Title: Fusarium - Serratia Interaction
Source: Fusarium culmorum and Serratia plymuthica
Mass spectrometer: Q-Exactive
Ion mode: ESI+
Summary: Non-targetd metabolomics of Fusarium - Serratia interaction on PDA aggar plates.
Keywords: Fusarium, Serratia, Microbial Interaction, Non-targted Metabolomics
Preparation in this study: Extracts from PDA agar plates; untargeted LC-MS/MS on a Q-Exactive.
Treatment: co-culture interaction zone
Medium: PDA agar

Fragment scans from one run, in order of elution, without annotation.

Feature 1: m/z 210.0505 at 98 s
        m/z  intensidad
=======================
     87.044          21
    109.076          19
    116.966          23
    121.065          26
    124.095          19
    144.961          26
    150.055          23
    192.065          23
    192.102          25
    210.050         999

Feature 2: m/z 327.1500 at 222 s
        m/z  intensidad
=======================
    295.126         999
    327.154         915

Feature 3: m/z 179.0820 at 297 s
        m/z  intensidad
=======================
    109.076         155
    123.092          23
    179.082         999

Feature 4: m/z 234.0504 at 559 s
        m/z  intensidad
=======================
     76.971          19
    137.084         102
    234.050         999

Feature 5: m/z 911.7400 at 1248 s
        m/z  intensidad
=======================
     81.070         118
     95.086          74
    201.910          49
    309.205          93
    335.219         126
    629.478          65
    911.733         999

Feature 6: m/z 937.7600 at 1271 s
        m/z  intensidad
=======================
     81.070         138
     83.086          65
     84.090          53
     95.086         112
    109.101         109
    121.101          76
    335.220         132
    377.801          72
    655.488         146
    937.747         999

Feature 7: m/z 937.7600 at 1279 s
        m/z  intensidad
=======================
     79.055          54
     81.070         102
     93.070          76
     95.085         100
    107.086          69
    109.101          67
    335.221         151
    675.541          60
    781.400          54
    937.752         999

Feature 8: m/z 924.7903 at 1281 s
        m/z  intensidad
=======================
     81.070         875
     95.086         999
    109.102         489
    121.101         444
    169.164         493
    244.172         437
    321.241         592
    396.790         442
    641.515         507
    642.508         622

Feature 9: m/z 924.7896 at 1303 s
        m/z  intensidad
=======================
     81.070         853
     90.001         495
     91.058         810
     95.086         976
    109.102         496
    285.008         881
    321.241         999
    355.069         871
    356.070         550
    713.391         535
